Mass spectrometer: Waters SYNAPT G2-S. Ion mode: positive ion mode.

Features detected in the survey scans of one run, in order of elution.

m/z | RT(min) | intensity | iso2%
211.108 | 2.00 | 4.9e2 | -
235.133 | 2.00 | 4.2e2 | -
124.076 | 2.00 | 3.8e2 | -
193.122 | 2.00 | 3.8e2 | -
271.059 | 2.02 | 1.8e3 | -
227.139 | 2.02 | 1.6e3 | -
150.091 | 2.02 | 1.1e3 | -
633.180 | 2.02 | 9.2e2 | -
204.068 | 2.02 | 8.7e2 | -
160.042 | 2.02 | 8.3e2 | -
186.076 | 2.02 | 7.8e2 | -
791.224 | 2.02 | 6.7e2 | -
283.128 | 2.02 | 6.6e2 | -
103.054 | 2.02 | 5.1e2 | -
309.143 | 2.02 | 4.7e2 | -
158.096 | 2.02 | 4.2e2 | -
108.011 | 2.02 | 3.9e2 | -
162.103 | 2.02 | 3.9e2 | -
318.098 | 2.02 | 3.9e2 | -
128.107 | 2.04 | 1.8e3 | -
355.042 | 2.04 | 1.3e3 | -
178.088 | 2.04 | 1.1e3 | -
191.118 | 2.04 | 9.5e2 | -
241.052 | 2.04 | 5.1e2 | -
400.265 | 2.04 | 5.1e2 | -
391.018 | 2.04 | 5.0e2 | -
110.097 | 2.04 | 4.6e2 | -
475.138 | 2.05 | 1.5e3 | -
799.735 | 2.05 | 7.7e2 | -
720.714 | 2.05 | 7.2e2 | -
134.060 | 2.05 | 4.3e2 | -
685.201 | 2.07 | 7.9e2 | -
126.022 | 2.09 | 2.0e3 | -
166.086 | 2.09 | 1.5e3 | -
234.148 | 2.09 | 1.1e3 | -
129.103 | 2.09 | 9.0e2 | -
833.236 | 2.09 | 4.3e2 | -
116.046 | 2.11 | 1.1e3 | -
177.127 | 2.11 | 6.8e2 | -
280.136 | 2.11 | 5.4e2 | -
641.692 | 2.11 | 4.3e2 | -
492.163 | 2.12 | 2.0e3 | -
237.123 | 2.12 | 2.0e3 | -
252.159 | 2.12 | 1.9e3 | -
162.055 | 2.12 | 1.4e3 | -
808.250 | 2.12 | 1.3e3 | -
186.112 | 2.12 | 1.1e3 | -
729.229 | 2.12 | 1.0e3 | -
185.070 | 2.12 | 8.4e2 | -
148.112 | 2.12 | 7.8e2 | -
314.091 | 2.12 | 7.3e2 | -
255.134 | 2.12 | 6.2e2 | -
253.155 | 2.12 | 5.8e2 | -
259.109 | 2.12 | 4.7e2 | -
164.070 | 2.12 | 4.4e2 | -
209.117 | 2.12 | 4.4e2 | -
136.039 | 2.12 | 4.3e2 | -
343.103 | 2.12 | 3.9e2 | -
164.108 | 2.12 | 3.8e2 | -
118.065 | 2.14 | 1.6e3 | -
172.039 | 2.14 | 1.6e3 | -
684.200 | 2.14 | 9.8e2 | -
191.081 | 2.14 | 6.4e2 | -
105.034 | 2.14 | 5.1e2 | -
210.112 | 2.14 | 5.1e2 | -
610.182 | 2.14 | 4.3e2 | -
240.121 | 2.14 | 4.0e2 | -
269.149 | 2.14 | 4.0e2 | -
549.060 | 2.14 | 3.9e2 | -
175.123 | 2.16 | 2.0e3 | -
233.128 | 2.16 | 7.3e2 | -
136.076 | 2.16 | 6.7e2 | -
298.114 | 2.16 | 6.6e2 | -
181.033 | 2.16 | 6.0e2 | -
462.267 | 2.16 | 4.0e2 | -
183.068 | 2.16 | 3.8e2 | -
198.043 | 2.19 | 5.3e2 | -
339.064 | 2.19 | 4.5e2 | -
809.254 | 2.19 | 4.3e2 | -
834.750 | 2.19 | 4.1e2 | -
135.030 | 2.19 | 4.0e2 | -
222.076 | 2.19 | 3.9e2 | -
233.091 | 2.20 | 1.1e3 | -
113.023 | 2.20 | 1.0e3 | -
168.032 | 2.20 | 4.9e2 | -
180.102 | 2.22 | 1.7e3 | -
208.096 | 2.22 | 8.7e2 | -
387.123 | 2.22 | 6.0e2 | -
109.065 | 2.22 | 5.2e2 | -
651.209 | 2.22 | 4.0e2 | -
378.148 | 2.24 | 8.1e2 | -
158.060 | 2.24 | 4.8e2 | -
127.087 | 2.24 | 4.3e2 | -
206.117 | 2.25 | 6.1e2 | -
443.015 | 2.25 | 5.0e2 | -
223.141 | 2.25 | 4.5e2 | -
106.029 | 2.27 | 8.0e2 | -
223.145 | 2.27 | 4.4e2 | -
152.071 | 2.29 | 2.1e3 | -
261.123 | 2.29 | 4.9e2 | -
282.132 | 2.29 | 4.3e2 | -
684.203 | 2.31 | 7.7e2 | -
178.051 | 2.31 | 5.0e2 | -
100.112 | 2.31 | 4.3e2 | -
181.060 | 2.32 | 1.9e3 | -
106.029 | 2.32 | 8.2e2 | -
100.076 | 2.32 | 7.0e2 | -
400.268 | 2.32 | 6.4e2 | -
220.097 | 2.32 | 6.4e2 | -
374.256 | 2.32 | 6.2e2 | -
118.123 | 2.34 | 1.6e3 | -
712.065 | 2.34 | 1.2e3 | -
198.112 | 2.34 | 9.4e2 | -
146.081 | 2.34 | 5.0e2 | -
207.112 | 2.34 | 4.6e2 | -
258.083 | 2.34 | 4.3e2 | -
503.049 | 2.36 | 1.5e3 | -
216.122 | 2.36 | 1.1e3 | -
419.549 | 2.36 | 6.6e2 | -
189.087 | 2.36 | 3.9e2 | -
130.062 | 2.37 | 6.0e2 | -
108.012 | 2.37 | 4.8e2 | -
738.565 | 2.37 | 4.3e2 | -
608.056 | 2.39 | 1.3e3 | -
218.138 | 2.39 | 7.9e2 | -
817.086 | 2.39 | 6.6e2 | -
717.060 | 2.39 | 5.9e2 | -
526.555 | 2.39 | 5.5e2 | -
260.184 | 2.39 | 5.2e2 | -
820.071 | 2.39 | 4.8e2 | -
760.211 | 2.39 | 4.6e2 | -
732.064 | 2.39 | 4.1e2 | -
141.066 | 2.39 | 3.9e2 | -
795.560 | 2.39 | 3.9e2 | -
471.555 | 2.41 | 1.6e3 | -
552.058 | 2.41 | 1.6e3 | -
711.068 | 2.41 | 1.3e3 | -
609.055 | 2.41 | 1.0e3 | -
181.037 | 2.41 | 7.2e2 | -
443.056 | 2.41 | 6.9e2 | -
710.078 | 2.41 | 6.8e2 | -
502.050 | 2.41 | 4.8e2 | -
713.062 | 2.43 | 2.1e3 | 58
445.053 | 2.43 | 2.0e3 | -
554.054 | 2.43 | 1.4e3 | 36
821.071 | 2.43 | 9.2e2 | -
339.047 | 2.43 | 9.0e2 | -
550.059 | 2.43 | 7.5e2 | -
417.552 | 2.43 | 5.6e2 | -
740.561 | 2.43 | 5.6e2 | -
365.550 | 2.43 | 4.3e2 | -
393.049 | 2.45 | 2.1e3 | 52
391.052 | 2.45 | 2.0e3 | -
607.058 | 2.45 | 1.9e3 | -
472.554 | 2.45 | 1.7e3 | -
817.072 | 2.45 | 7.6e2 | 84
710.067 | 2.45 | 7.3e2 | -
792.568 | 2.45 | 6.0e2 | -
658.064 | 2.45 | 5.2e2 | -
660.062 | 2.45 | 5.1e2 | -
310.549 | 2.45 | 4.6e2 | -
505.045 | 2.45 | 4.2e2 | -
397.043 | 2.45 | 3.9e2 | -
606.060 | 2.47 | 2.0e3 | -
605.060 | 2.47 | 1.8e3 | -
442.058 | 2.47 | 1.6e3 | -
553.056 | 2.47 | 1.4e3 | -
604.062 | 2.47 | 1.0e3 | -
389.055 | 2.47 | 1.0e3 | -
551.060 | 2.47 | 9.4e2 | -
821.061 | 2.47 | 9.4e2 | -
495.061 | 2.47 | 9.1e2 | -
474.550 | 2.47 | 8.0e2 | -
140.107 | 2.47 | 7.0e2 | -
739.564 | 2.47 | 6.0e2 | -
793.566 | 2.47 | 5.5e2 | -
337.051 | 2.47 | 5.3e2 | -
475.548 | 2.47 | 5.1e2 | -
420.548 | 2.47 | 5.1e2 | -
311.549 | 2.47 | 5.1e2 | -
738.568 | 2.47 | 5.0e2 | -
341.045 | 2.47 | 4.5e2 | -
741.562 | 2.47 | 4.3e2 | -
819.732 | 2.47 | 4.3e2 | -
344.041 | 2.47 | 3.9e2 | -
313.545 | 2.47 | 3.8e2 | -
177.043 | 2.49 | 1.8e3 | -
342.043 | 2.49 | 1.6e3 | -
179.040 | 2.49 | 1.6e3 | -
819.068 | 2.49 | 1.5e3 | -
285.046 | 2.49 | 1.3e3 | -
473.552 | 2.49 | 1.3e3 | -
450.046 | 2.49 | 1.1e3 | -
470.557 | 2.49 | 9.9e2 | -
603.063 | 2.49 | 7.3e2 | -
525.557 | 2.49 | 6.5e2 | -
418.552 | 2.49 | 6.3e2 | -
312.546 | 2.49 | 5.5e2 | -
794.566 | 2.49 | 5.2e2 | -
578.558 | 2.49 | 5.1e2 | 60
820.403 | 2.49 | 4.4e2 | -
421.548 | 2.49 | 4.0e2 | -
709.069 | 2.49 | 4.0e2 | -
398.253 | 2.49 | 3.9e2 | -
610.052 | 2.49 | 3.9e2 | -
730.729 | 2.49 | 3.8e2 | -
137.059 | 2.51 | 8.0e2 | -
283.050 | 2.51 | 7.8e2 | -
287.044 | 2.51 | 7.2e2 | -
823.063 | 2.51 | 5.9e2 | -
218.102 | 2.51 | 5.4e2 | -
175.072 | 2.51 | 5.2e2 | -
766.063 | 2.51 | 4.9e2 | -
662.059 | 2.51 | 4.3e2 | -
243.098 | 2.51 | 3.9e2 | -
233.153 | 2.52 | 4.1e2 | -
289.040 | 2.52 | 3.7e2 | -
269.085 | 2.54 | 4.8e2 | -
179.070 | 2.56 | 1.8e3 | -
137.060 | 2.56 | 1.5e3 | -
121.065 | 2.56 | 1.4e3 | -
178.053 | 2.56 | 1.4e3 | -
165.055 | 2.56 | 1.3e3 | -
253.118 | 2.56 | 8.0e2 | -
178.097 | 2.56 | 7.6e2 | -
153.040 | 2.56 | 6.8e2 | -
213.090 | 2.56 | 5.1e2 | -
241.116 | 2.56 | 4.6e2 | -
222.075 | 2.56 | 4.6e2 | -
121.028 | 2.56 | 4.3e2 | -
245.112 | 2.57 | 1.9e3 | -
239.139 | 2.57 | 1.9e3 | -
177.055 | 2.57 | 1.8e3 | -
150.077 | 2.57 | 1.7e3 | -
257.080 | 2.57 | 1.6e3 | -
190.122 | 2.57 | 1.6e3 | -
224.091 | 2.57 | 1.4e3 | -
255.133 | 2.57 | 1.4e3 | -
187.123 | 2.57 | 1.3e3 | -
119.049 | 2.57 | 1.3e3 | -
182.048 | 2.57 | 1.0e3 | -
212.091 | 2.57 | 8.9e2 | -
226.144 | 2.57 | 8.5e2 | -
350.122 | 2.57 | 8.5e2 | -
145.028 | 2.57 | 8.4e2 | -
130.086 | 2.57 | 8.1e2 | -
184.097 | 2.57 | 7.7e2 | -
269.094 | 2.57 | 7.5e2 | -
241.086 | 2.57 | 7.3e2 | -
166.086 | 2.57 | 7.2e2 | -
164.036 | 2.57 | 7.1e2 | -
210.111 | 2.57 | 6.4e2 | -
184.042 | 2.57 | 6.1e2 | -
232.116 | 2.57 | 6.1e2 | -
109.101 | 2.57 | 5.6e2 | -
114.055 | 2.57 | 5.1e2 | -
192.066 | 2.57 | 4.9e2 | -
221.127 | 2.57 | 4.8e2 | -
230.102 | 2.57 | 4.5e2 | -
122.028 | 2.57 | 4.0e2 | -
144.065 | 2.57 | 3.9e2 | -
252.133 | 2.57 | 3.8e2 | -
162.022 | 2.57 | 3.8e2 | -
133.101 | 2.59 | 1.1e3 | -
175.148 | 2.59 | 1.1e3 | -
174.091 | 2.59 | 1.0e3 | -
313.070 | 2.59 | 1.0e3 | -
489.101 | 2.59 | 1.0e3 | -
181.097 | 2.59 | 9.8e2 | -
209.128 | 2.59 | 9.4e2 | -
326.195 | 2.59 | 8.2e2 | -
254.139 | 2.59 | 6.5e2 | -
242.138 | 2.59 | 6.5e2 | -
205.097 | 2.59 | 6.0e2 | -
254.102 | 2.59 | 5.8e2 | -
235.132 | 2.59 | 5.8e2 | -
110.035 | 2.59 | 5.5e2 | -
416.262 | 2.59 | 5.3e2 | -
168.102 | 2.59 | 5.2e2 | -
128.050 | 2.59 | 5.1e2 | -
190.107 | 2.59 | 4.8e2 | -
153.054 | 2.59 | 4.5e2 | -
220.097 | 2.59 | 4.4e2 | -
108.045 | 2.59 | 4.4e2 | -
194.081 | 2.59 | 4.3e2 | -
211.108 | 2.59 | 3.8e2 | -
161.107 | 2.61 | 7.4e2 | -
269.147 | 2.61 | 7.1e2 | -
121.101 | 2.61 | 6.8e2 | -
283.109 | 2.61 | 6.5e2 | -
240.122 | 2.61 | 6.5e2 | -
281.148 | 2.61 | 5.8e2 | -
119.086 | 2.61 | 5.4e2 | -
190.144 | 2.61 | 4.4e2 | -
197.117 | 2.61 | 4.3e2 | -
209.117 | 2.61 | 4.2e2 | -
193.122 | 2.61 | 4.2e2 | -
208.169 | 2.61 | 3.8e2 | -
310.164 | 2.63 | 1.4e3 | -
122.060 | 2.63 | 8.2e2 | -
130.050 | 2.63 | 7.9e2 | -
220.061 | 2.63 | 5.7e2 | -
165.091 | 2.63 | 5.2e2 | -
811.067 | 2.63 | 5.0e2 | -
119.035 | 2.63 | 4.4e2 | -
214.107 | 2.63 | 4.3e2 | -
192.114 | 2.63 | 4.1e2 | -
304.160 | 2.63 | 4.0e2 | -
194.116 | 2.63 | 3.8e2 | -
173.107 | 2.63 | 3.8e2 | -
233.127 | 2.64 | 1.9e3 | -
224.128 | 2.64 | 1.6e3 | -
299.159 | 2.64 | 1.5e3 | -
261.122 | 2.64 | 1.4e3 | -
126.055 | 2.64 | 1.4e3 | -
172.097 | 2.64 | 1.3e3 | -
146.097 | 2.64 | 1.2e3 | -
236.055 | 2.64 | 1.1e3 | -
162.091 | 2.64 | 1.0e3 | -
269.082 | 2.64 | 9.6e2 | -
265.153 | 2.64 | 9.0e2 | -
163.123 | 2.64 | 8.6e2 | -
126.091 | 2.64 | 8.4e2 | -
368.170 | 2.64 | 8.2e2 | -
184.028 | 2.64 | 8.0e2 | -
504.120 | 2.64 | 6.7e2 | -
208.097 | 2.64 | 6.6e2 | -
284.106 | 2.64 | 6.4e2 | -
176.107 | 2.64 | 5.8e2 | -
148.076 | 2.64 | 5.8e2 | -
710.195 | 2.64 | 5.5e2 | -
135.030 | 2.64 | 4.6e2 | -
244.154 | 2.64 | 4.6e2 | -
205.082 | 2.64 | 4.3e2 | -
227.103 | 2.64 | 4.2e2 | -
144.138 | 2.64 | 4.0e2 | -
191.106 | 2.66 | 1.2e3 | -
319.126 | 2.66 | 1.2e3 | -
445.111 | 2.66 | 1.1e3 | -
149.096 | 2.66 | 1.1e3 | -
207.112 | 2.66 | 9.7e2 | -
158.096 | 2.66 | 8.5e2 | -
238.144 | 2.66 | 7.6e2 | -
128.070 | 2.66 | 7.3e2 | -
171.076 | 2.66 | 6.6e2 | -
125.071 | 2.66 | 6.3e2 | -
202.107 | 2.66 | 5.0e2 | -
215.118 | 2.66 | 4.7e2 | -
253.143 | 2.66 | 3.8e2 | -
310.175 | 2.68 | 1.0e3 | -
264.142 | 2.68 | 7.3e2 | -
324.156 | 2.68 | 6.0e2 | -
205.134 | 2.68 | 5.6e2 | -
243.135 | 2.68 | 5.3e2 | -
125.096 | 2.68 | 4.9e2 | -
223.168 | 2.68 | 4.7e2 | -
259.074 | 2.68 | 4.0e2 | -
834.234 | 2.68 | 3.9e2 | -
198.112 | 2.69 | 8.3e2 | -
163.111 | 2.69 | 7.4e2 | -
430.047 | 2.69 | 7.0e2 | -
274.107 | 2.69 | 6.5e2 | -
107.085 | 2.69 | 5.9e2 | -
257.113 | 2.69 | 5.6e2 | -
221.153 | 2.69 | 4.8e2 | -
505.096 | 2.69 | 4.0e2 | -
331.132 | 2.69 | 4.0e2 | -
183.116 | 2.69 | 3.8e2 | -
126.066 | 2.72 | 1.5e3 | -
243.101 | 2.72 | 1.1e3 | -
191.143 | 2.72 | 6.5e2 | -
383.112 | 2.72 | 5.1e2 | -
123.044 | 2.74 | 5.1e2 | -
138.048 | 2.74 | 3.9e2 | -
436.157 | 2.76 | 8.3e2 | -
279.093 | 2.76 | 7.6e2 | -
252.133 | 2.76 | 6.2e2 | -
176.037 | 2.77 | 5.2e2 | -
233.156 | 2.77 | 5.1e2 | -
463.253 | 2.77 | 5.0e2 | -
283.168 | 2.77 | 4.9e2 | -
290.102 | 2.77 | 4.9e2 | -
182.117 | 2.79 | 1.6e3 | -
164.106 | 2.79 | 6.7e2 | -
258.114 | 2.79 | 5.8e2 | -
808.179 | 2.79 | 5.5e2 | -
329.152 | 2.79 | 5.3e2 | -
116.107 | 2.81 | 1.7e3 | -
259.165 | 2.81 | 6.9e2 | -
264.138 | 2.81 | 6.8e2 | -
227.138 | 2.81 | 4.8e2 | -
269.148 | 2.83 | 1.1e3 | -
160.076 | 2.83 | 5.3e2 | -
163.113 | 2.83 | 4.4e2 | -
158.027 | 2.84 | 1.6e3 | -
283.164 | 2.84 | 7.4e2 | -
281.168 | 2.84 | 7.0e2 | -
283.113 | 2.84 | 6.7e2 | -
296.159 | 2.84 | 6.4e2 | -
226.107 | 2.84 | 6.1e2 | -
